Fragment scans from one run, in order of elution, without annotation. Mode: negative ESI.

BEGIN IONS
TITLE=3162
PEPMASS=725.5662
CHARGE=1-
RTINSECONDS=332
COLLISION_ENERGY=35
107.123 19
124.949 22
144.866 16
162.916 15
169.854 16
203.936 16
236.029 18
385.894 17
390.077 21
436.273 19
446.379 100
500.255 18
606.978 19
622.923 20
END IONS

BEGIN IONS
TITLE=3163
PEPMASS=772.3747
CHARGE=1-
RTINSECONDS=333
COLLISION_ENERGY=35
95.103 12
100.933 51
105.969 12
115.920 31
158.975 63
251.768 19
286.048 24
358.790 19
394.724 20
412.989 19
462.285 98
481.979 23
594.381 100
618.757 22
726.479 91
END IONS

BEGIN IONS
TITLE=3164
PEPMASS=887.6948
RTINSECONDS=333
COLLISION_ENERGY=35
102.975 17
138.928 23
142.971 26
144.914 26
279.231 50
281.247 63
293.211 39
386.661 33
471.276 28
521.519 32
605.437 52
720.803 40
887.694 100
END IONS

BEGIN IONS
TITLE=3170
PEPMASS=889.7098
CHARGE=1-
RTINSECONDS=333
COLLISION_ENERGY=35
114.968 8
120.892 10
129.117 11
136.966 11
152.066 12
279.233 19
281.247 34
293.210 23
295.226 20
311.221 37
402.371 15
436.350 18
545.557 15
607.453 19
654.299 16
889.712 100
END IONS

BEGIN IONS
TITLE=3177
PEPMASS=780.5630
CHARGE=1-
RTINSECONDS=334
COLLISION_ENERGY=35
104.058 15
107.016 25
145.909 25
151.900 25
194.165 25
424.781 29
615.684 39
721.548 100
END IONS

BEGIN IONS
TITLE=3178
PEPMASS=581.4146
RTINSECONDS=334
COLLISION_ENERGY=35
175.972 27
189.122 26
279.231 100
281.248 52
282.251 61
298.245 51
301.217 30
474.419 27
479.554 33
537.931 27
END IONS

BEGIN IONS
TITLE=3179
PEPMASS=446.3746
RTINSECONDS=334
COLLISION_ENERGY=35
67.000 4
68.995 10
80.078 5
80.912 6
104.905 5
112.985 20
125.166 5
163.076 14
192.979 5
235.921 5
242.942 6
446.375 100
END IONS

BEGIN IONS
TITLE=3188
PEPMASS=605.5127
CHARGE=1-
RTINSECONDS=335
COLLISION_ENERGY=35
100.933 100
106.050 12
112.985 13
115.920 48
127.026 11
158.975 71
281.248 31
295.226 33
297.243 22
307.263 26
309.278 80
309.344 11
323.260 26
344.306 12
461.965 14
605.513 86
END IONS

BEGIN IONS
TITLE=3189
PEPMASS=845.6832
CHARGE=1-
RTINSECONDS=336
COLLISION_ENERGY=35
93.112 20
107.077 25
123.944 23
137.858 30
149.064 31
225.193 32
306.810 40
482.960 38
554.289 36
628.418 47
785.610 41
845.687 100
END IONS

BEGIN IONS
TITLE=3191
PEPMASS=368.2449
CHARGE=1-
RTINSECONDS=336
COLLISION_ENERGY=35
156.998 18
183.050 15
199.045 35
215.936 12
224.076 53
238.091 14
250.291 14
251.998 19
253.840 11
266.015 13
268.066 15
296.096 67
324.091 100
END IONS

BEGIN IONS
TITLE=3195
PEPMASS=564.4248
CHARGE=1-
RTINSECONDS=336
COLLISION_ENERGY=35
79.995 31
195.940 40
281.248 100
340.136 37
462.561 36
470.038 35
514.488 32
515.883 34
536.474 38
556.079 46
END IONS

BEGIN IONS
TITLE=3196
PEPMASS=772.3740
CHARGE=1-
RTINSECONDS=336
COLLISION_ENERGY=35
100.933 60
115.920 16
115.945 12
149.897 12
158.974 58
246.057 18
265.858 15
323.986 19
403.482 19
426.014 19
460.057 18
462.284 86
521.663 18
546.573 16
594.382 100
726.479 90
END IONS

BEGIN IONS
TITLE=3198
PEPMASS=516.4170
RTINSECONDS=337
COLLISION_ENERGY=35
80.221 7
91.910 7
119.164 8
173.400 25
173.409 100
233.179 9
295.547 8
376.297 8
END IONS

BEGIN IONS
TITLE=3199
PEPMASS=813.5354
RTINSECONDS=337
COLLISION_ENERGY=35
106.925 42
107.077 54
140.910 48
199.169 100
200.010 53
260.807 63
472.575 59
481.425 98
491.416 59
605.818 72
628.850 78
650.045 72
END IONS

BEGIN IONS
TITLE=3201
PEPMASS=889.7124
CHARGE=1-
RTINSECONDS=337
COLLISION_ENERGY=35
122.939 8
124.905 11
171.101 13
194.826 14
225.258 12
249.851 13
277.216 29
277.326 15
279.232 71
281.248 38
293.211 16
295.226 36
311.222 37
390.940 14
557.454 61
607.457 27
889.710 100
END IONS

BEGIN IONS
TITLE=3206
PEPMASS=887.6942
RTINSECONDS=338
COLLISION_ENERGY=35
100.933 30
100.945 26
102.882 30
109.930 25
119.124 33
121.085 30
124.959 34
211.133 54
237.905 42
243.233 44
281.247 82
293.210 91
311.222 84
371.085 47
588.550 55
605.437 71
701.506 52
887.691 100
END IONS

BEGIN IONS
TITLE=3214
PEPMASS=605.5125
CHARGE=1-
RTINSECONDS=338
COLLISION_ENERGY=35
100.933 70
111.900 12
115.920 31
158.975 52
160.805 12
277.216 20
278.219 13
279.231 41
280.234 29
281.248 23
295.226 46
297.242 14
307.263 16
309.279 100
323.258 45
398.729 14
559.462 48
605.513 97
END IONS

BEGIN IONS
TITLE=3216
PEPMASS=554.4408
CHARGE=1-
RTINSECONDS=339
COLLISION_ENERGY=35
97.080 58
107.989 63
111.085 53
162.878 56
281.246 100
455.382 56
456.939 63
461.954 65
483.048 60
503.199 56
508.445 82
END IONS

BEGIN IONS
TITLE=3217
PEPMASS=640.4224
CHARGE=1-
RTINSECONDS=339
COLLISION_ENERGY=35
87.972 8
100.933 83
112.840 9
115.920 34
150.913 7
158.975 100
233.749 10
284.775 7
324.394 9
437.007 11
620.718 9
END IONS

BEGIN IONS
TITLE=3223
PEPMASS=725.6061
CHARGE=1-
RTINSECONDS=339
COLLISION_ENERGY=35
84.082 11
102.080 11
172.134 12
192.104 13
249.200 15
279.231 15
446.378 89
519.315 10
586.813 13
725.612 100
END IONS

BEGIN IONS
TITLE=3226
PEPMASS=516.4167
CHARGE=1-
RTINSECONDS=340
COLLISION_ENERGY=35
87.992 100
170.811 100
221.088 93
293.231 99
END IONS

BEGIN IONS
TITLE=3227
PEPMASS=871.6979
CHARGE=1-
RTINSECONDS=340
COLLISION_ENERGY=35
98.891 12
104.121 12
107.126 13
124.913 15
281.247 35
295.225 20
297.242 20
505.132 19
572.032 22
763.952 21
811.630 62
871.699 100
END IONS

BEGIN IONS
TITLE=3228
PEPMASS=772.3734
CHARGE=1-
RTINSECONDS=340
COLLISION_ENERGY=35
97.074 10
100.933 62
102.855 11
107.118 10
115.920 26
125.069 14
137.014 14
151.033 12
158.974 68
337.939 19
462.284 89
570.967 19
594.380 94
712.544 25
719.044 20
726.479 100
END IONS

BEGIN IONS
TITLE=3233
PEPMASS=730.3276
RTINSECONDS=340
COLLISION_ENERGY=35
96.895 10
100.934 30
115.002 11
115.921 14
158.976 29
218.839 11
343.320 11
356.160 11
426.735 12
441.032 13
449.819 12
462.288 100
540.715 13
552.339 88
554.315 14
594.385 46
684.436 96
END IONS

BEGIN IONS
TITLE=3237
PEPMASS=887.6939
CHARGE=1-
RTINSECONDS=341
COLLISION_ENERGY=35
96.929 6
124.941 7
144.133 9
211.134 10
277.215 34
279.231 100
281.247 44
287.800 10
295.226 20
311.221 31
420.418 13
432.732 10
523.785 11
557.456 60
568.885 11
607.452 24
END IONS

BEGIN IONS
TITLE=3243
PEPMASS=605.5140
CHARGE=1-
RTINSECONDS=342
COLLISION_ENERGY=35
100.933 48
115.920 20
158.975 41
277.216 19
278.219 22
279.231 43
280.235 64
281.236 11
281.249 12
295.227 74
307.263 12
309.279 100
323.257 8
410.213 8
420.415 8
430.265 9
559.463 42
605.513 70
END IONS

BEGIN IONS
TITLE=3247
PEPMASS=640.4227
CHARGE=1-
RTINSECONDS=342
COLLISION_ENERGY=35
85.952 14
100.933 59
113.999 14
115.920 31
158.975 100
249.245 14
330.926 15
389.763 16
528.439 16
END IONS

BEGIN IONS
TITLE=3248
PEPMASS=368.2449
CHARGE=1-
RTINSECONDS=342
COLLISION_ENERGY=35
90.102 11
98.994 12
107.144 12
124.972 10
144.062 9
156.998 19
168.966 10
199.005 9
199.044 25
224.076 59
251.998 10
266.014 12
294.915 10
296.097 45
324.091 100
END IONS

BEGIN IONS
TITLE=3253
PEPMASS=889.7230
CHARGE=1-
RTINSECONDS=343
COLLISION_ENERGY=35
117.134 4
121.849 5
124.989 5
141.075 5
149.136 5
213.079 6
238.950 6
277.216 31
279.231 100
281.247 24
295.226 17
299.910 7
311.221 17
480.484 7
483.500 7
557.456 54
607.453 8
889.711 46
END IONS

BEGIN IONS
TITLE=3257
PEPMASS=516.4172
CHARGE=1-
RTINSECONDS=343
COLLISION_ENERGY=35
109.951 87
124.858 100
270.708 83
274.804 82
377.843 78
END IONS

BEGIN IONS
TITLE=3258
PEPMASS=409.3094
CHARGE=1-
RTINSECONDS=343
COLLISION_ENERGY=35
105.880 4
135.084 4
254.882 5
285.956 4
409.310 100
END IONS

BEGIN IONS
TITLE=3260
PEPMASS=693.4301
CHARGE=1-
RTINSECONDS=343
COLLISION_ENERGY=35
99.857 22
112.985 58
139.007 19
148.832 21
277.215 30
279.231 89
446.033 20
473.825 20
489.033 24
625.443 100
629.523 22
647.537 28
END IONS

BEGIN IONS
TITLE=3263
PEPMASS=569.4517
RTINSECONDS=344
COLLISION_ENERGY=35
82.089 7
87.074 6
95.888 8
148.922 7
170.094 7
171.971 6
207.812 7
272.697 8
391.233 100
495.459 7
523.329 46
END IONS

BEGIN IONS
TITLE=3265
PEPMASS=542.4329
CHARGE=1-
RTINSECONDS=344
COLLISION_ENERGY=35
114.039 73
158.099 73
177.855 74
266.291 85
272.846 100
313.334 79
343.177 80
420.217 81
463.979 85
END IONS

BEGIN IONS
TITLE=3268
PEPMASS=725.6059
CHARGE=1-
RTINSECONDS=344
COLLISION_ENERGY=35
187.813 7
218.940 10
279.233 17
379.870 8
446.378 60
461.437 8
514.444 8
681.621 9
725.612 100
END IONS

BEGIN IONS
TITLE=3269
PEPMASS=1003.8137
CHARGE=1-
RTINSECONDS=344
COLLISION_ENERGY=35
99.134 6
107.074 8
122.067 8
159.837 10
258.009 13
277.216 35
279.231 100
295.226 24
452.303 11
532.605 13
553.906 13
557.456 70
609.871 12
745.466 12
760.975 16
802.348 13
END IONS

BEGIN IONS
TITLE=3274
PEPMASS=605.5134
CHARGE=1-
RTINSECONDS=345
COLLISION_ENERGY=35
82.015 7
100.933 43
115.920 22
158.975 47
168.873 7
277.216 16
278.219 15
279.232 58
280.235 96
281.238 31
295.226 86
296.230 15
309.278 98
313.238 11
341.268 7
518.229 8
559.463 100
605.512 68
END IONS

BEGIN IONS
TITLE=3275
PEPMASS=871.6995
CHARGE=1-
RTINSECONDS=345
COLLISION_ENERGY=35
181.784 10
279.232 12
281.247 11
297.242 40
311.222 10
322.033 10
333.098 12
367.275 10
394.990 11
435.364 10
438.942 11
589.439 12
591.459 12
596.320 12
666.193 11
811.624 19
825.662 16
871.698 100
END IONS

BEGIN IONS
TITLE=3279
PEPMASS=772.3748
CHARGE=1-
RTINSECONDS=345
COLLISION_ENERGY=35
90.003 6
100.933 42
115.920 31
158.975 43
210.754 12
290.857 13
367.380 13
405.811 11
422.043 15
462.284 74
594.382 100
632.691 13
696.524 13
726.480 50
END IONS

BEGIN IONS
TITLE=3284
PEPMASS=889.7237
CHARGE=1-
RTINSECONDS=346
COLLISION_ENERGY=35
128.865 4
131.853 5
277.216 33
279.231 100
281.247 13
295.227 22
311.221 15
501.207 7
557.455 64
685.048 6
690.011 8
742.859 7
871.536 7
883.937 8
END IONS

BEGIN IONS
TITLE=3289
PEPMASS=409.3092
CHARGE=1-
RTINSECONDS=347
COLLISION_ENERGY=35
66.075 3
69.042 3
78.980 3
110.881 3
125.030 4
280.020 5
335.744 3
380.827 3
409.309 100
END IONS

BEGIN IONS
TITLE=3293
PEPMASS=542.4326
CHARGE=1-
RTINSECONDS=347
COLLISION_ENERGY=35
108.018 77
137.842 72
215.183 82
296.739 100
455.689 95
469.454 87
540.451 86
542.432 81
END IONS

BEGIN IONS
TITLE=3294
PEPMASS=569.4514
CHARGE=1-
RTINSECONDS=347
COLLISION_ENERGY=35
88.907 7
101.082 6
117.140 6
319.302 7
391.232 100
454.484 7
523.330 45
558.731 6
END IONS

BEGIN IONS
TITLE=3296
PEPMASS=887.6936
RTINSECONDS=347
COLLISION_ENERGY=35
94.857 12
116.875 18
184.018 22
220.798 25
257.861 23
281.247 100
293.212 55
294.735 22
311.221 57
380.831 28
463.331 24
579.930 26
605.440 26
717.526 26
887.694 81
END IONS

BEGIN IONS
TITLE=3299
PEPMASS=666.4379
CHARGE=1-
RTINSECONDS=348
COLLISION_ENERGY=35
100.933 100
115.920 53
158.975 77
162.125 22
250.200 20
267.888 18
268.286 15
451.869 19
587.686 21
END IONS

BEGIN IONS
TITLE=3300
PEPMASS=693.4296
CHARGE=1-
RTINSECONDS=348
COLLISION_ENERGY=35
93.021 25
100.933 49
112.985 66
115.920 43
158.974 100
225.036 29
246.817 26
261.784 26
272.080 24
277.216 38
279.231 94
283.874 25
535.398 27
625.443 92
647.331 57
647.531 49
END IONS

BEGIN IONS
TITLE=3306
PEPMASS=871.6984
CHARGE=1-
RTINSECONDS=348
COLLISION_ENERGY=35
115.976 7
117.872 7
120.161 7
122.060 8
161.904 9
201.976 10
241.177 10
279.231 16
293.211 21
295.226 28
311.221 14
516.880 11
589.444 17
626.235 11
631.859 12
825.661 22
858.883 11
871.699 100
END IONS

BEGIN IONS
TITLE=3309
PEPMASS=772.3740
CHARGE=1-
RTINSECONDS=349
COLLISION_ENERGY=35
89.043 7
100.933 58
115.920 35
122.954 11
124.889 13
131.092 12
158.974 46
163.063 15
239.837 16
267.221 17
276.987 16
288.290 21
317.355 18
462.284 67
594.381 100
645.087 18
726.476 51
END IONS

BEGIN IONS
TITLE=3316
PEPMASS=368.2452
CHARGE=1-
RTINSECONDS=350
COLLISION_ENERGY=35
85.033 13
91.101 11
127.129 11
156.998 15
175.129 13
183.050 17
199.044 17
224.076 43
268.065 19
296.096 39
324.092 100
END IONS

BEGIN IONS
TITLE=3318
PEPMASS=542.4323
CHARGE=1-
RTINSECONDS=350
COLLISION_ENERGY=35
217.957 80
223.754 100
259.759 74
403.777 85
END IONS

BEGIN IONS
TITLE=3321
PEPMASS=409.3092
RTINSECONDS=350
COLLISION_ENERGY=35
70.943 25
133.910 24
141.826 23
269.276 22
391.233 22
409.309 100
END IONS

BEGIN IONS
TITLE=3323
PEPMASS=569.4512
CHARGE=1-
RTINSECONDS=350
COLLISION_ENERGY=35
137.010 7
204.016 7
297.187 8
391.232 100
523.330 39
END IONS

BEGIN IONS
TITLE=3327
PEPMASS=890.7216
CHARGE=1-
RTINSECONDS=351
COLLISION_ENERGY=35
99.953 16
125.097 23
174.955 44
184.172 32
220.187 25
223.937 29
279.231 100
280.235 31
281.247 52
297.244 39
302.958 29
311.221 38
451.674 30
648.584 35
654.686 33
888.906 34
END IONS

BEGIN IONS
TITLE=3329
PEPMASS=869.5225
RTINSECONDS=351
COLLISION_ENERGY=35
96.025 35
106.116 31
112.844 34
112.985 100
124.964 40
141.157 40
180.972 49
227.997 49
312.107 53
319.860 53
390.797 61
515.774 65
600.766 60
END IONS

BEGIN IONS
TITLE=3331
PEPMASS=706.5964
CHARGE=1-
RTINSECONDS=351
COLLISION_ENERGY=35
227.228 11
280.232 12
361.778 12
376.652 13
603.120 11
644.742 12
660.596 100
END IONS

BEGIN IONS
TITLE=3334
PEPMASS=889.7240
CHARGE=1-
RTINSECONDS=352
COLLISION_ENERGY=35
92.948 3
107.037 4
108.108 3
123.961 4
213.033 5
257.822 5
277.216 32
279.231 100
281.247 20
295.225 8
298.729 5
311.222 11
351.046 7
518.838 6
555.019 5
557.455 23
625.470 7
702.308 7
END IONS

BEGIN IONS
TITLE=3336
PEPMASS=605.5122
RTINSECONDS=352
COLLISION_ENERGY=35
76.919 11
100.933 58
100.951 11
115.920 26
158.975 87
220.181 11
247.295 12
277.216 36
278.220 37
279.232 94
280.235 100
281.237 32
281.250 15
282.252 20
295.226 52
309.278 86
559.464 53
605.514 44
END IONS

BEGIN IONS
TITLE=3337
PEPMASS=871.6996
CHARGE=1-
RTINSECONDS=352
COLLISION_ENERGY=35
93.873 6
95.891 7
105.952 6
115.948 8
131.963 8
138.014 7
139.156 8
157.158 9
160.880 9
277.216 12
279.231 21
281.247 38
293.211 13
295.226 34
297.242 19
311.222 22
575.468 13
871.700 100
END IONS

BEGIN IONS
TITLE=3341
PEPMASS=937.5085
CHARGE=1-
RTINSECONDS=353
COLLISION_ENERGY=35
111.035 32
112.985 100
119.018 37
125.918 37
167.201 43
280.143 50
411.502 53
492.252 50
END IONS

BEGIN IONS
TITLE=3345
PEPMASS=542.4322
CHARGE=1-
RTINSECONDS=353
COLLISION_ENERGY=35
106.955 99
106.958 89
109.096 78
122.848 80
238.930 83
354.935 100
435.685 90
506.840 87
END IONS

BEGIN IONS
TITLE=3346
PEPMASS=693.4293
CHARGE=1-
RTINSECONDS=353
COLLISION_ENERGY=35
80.990 15
98.069 14
100.933 29
112.985 51
115.920 30
158.974 40
191.207 14
277.216 26
279.231 56
525.094 16
595.300 15
625.441 100
647.336 23
647.530 26
675.655 15
END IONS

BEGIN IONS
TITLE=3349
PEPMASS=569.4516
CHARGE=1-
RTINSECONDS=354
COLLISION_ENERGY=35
78.051 6
125.966 6
226.257 7
280.780 7
312.351 8
358.219 7
391.232 100
406.362 6
407.849 7
490.671 8
523.330 54
569.445 7
END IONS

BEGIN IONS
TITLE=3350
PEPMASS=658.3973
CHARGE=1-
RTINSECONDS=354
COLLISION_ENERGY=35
95.977 13
166.910 12
205.230 12
213.943 12
290.968 13
480.180 16
480.295 36
481.298 41
482.296 100
614.394 82
END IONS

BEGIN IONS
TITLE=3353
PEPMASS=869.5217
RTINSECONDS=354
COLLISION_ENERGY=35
111.952 16
112.985 100
116.890 16
152.067 19
180.972 31
182.872 21
225.802 20
251.828 26
330.149 25
391.927 24
498.182 26
673.528 70
783.196 27
END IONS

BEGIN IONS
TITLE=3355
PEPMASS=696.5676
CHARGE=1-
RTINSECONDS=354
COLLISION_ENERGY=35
105.927 96
108.866 79
110.068 78
254.085 92
288.932 84
387.708 91
477.255 89
696.562 100
END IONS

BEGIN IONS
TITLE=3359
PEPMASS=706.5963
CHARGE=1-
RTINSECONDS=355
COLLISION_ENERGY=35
117.868 14
227.186 14
473.549 17
522.668 14
539.763 16
548.105 16
558.063 16
660.597 100
END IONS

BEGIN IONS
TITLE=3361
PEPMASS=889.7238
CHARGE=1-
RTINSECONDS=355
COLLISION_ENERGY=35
121.970 9
152.933 9
184.107 12
242.762 10
277.216 44
279.232 100
281.247 33
282.250 13
311.222 19
352.667 11
515.185 11
557.455 33
561.629 12
618.144 14
END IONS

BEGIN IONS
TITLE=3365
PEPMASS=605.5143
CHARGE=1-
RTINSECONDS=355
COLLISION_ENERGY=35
100.933 28
101.101 6
115.920 16
158.975 36
171.102 7
272.868 6
277.216 22
279.232 100
280.235 36
281.235 9
281.249 9
290.881 6
295.227 33
297.242 18
309.279 49
323.257 16
559.469 42
605.513 34
END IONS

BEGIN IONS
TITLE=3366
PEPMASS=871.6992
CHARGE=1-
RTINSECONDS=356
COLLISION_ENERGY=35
92.944 6
123.126 8
158.090 8
164.060 9
175.027 9
200.959 11
281.247 34
293.211 27
295.226 31
311.222 15
421.010 12
589.444 29
871.698 100
END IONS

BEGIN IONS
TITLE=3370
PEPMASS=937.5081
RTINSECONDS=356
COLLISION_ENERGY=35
94.130 38
99.112 47
106.929 42
110.115 47
112.985 100
127.168 54
154.910 65
179.027 66
196.233 66
199.081 61
276.240 73
369.882 73
582.404 82
626.601 88
END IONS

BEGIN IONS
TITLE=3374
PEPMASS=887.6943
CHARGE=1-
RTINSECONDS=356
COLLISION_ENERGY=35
92.003 22
106.989 28
106.994 25
121.947 24
150.925 28
168.974 34
180.849 31
223.228 37
243.085 32
245.938 32
281.247 87
293.210 100
295.228 46
311.220 73
474.683 38
584.212 40
605.437 62
887.691 91
END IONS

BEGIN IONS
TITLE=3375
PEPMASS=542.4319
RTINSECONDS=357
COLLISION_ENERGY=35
82.103 91
210.044 95
286.846 100
347.755 88
END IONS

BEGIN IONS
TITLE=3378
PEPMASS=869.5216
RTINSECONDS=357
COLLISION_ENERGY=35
103.032 29
107.061 34
112.985 100
124.873 34
135.881 34
141.818 33
152.084 37
155.875 40
193.240 44
211.906 43
235.987 49
239.221 45
260.228 44
274.138 47
281.287 50
524.013 54
END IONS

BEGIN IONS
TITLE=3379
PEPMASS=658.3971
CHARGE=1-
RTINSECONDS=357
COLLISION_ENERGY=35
79.971 14
120.833 13
125.045 14
132.971 15
194.823 13
425.127 15
464.287 15
466.382 14
480.295 35
481.298 31
482.297 91
546.088 14
614.393 100
640.033 14
END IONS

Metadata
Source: Homo sapiens
Mass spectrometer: Obitrap ID-X Tribrid
Study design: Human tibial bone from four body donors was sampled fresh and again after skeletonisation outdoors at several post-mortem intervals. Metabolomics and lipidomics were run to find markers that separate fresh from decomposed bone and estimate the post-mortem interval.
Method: HILIC, negative ESI, metabolomics
Time: 872 days post-mortem
Decomposition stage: Skeletonised
Material: tibial bone
Clinical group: deceased body donor
Study: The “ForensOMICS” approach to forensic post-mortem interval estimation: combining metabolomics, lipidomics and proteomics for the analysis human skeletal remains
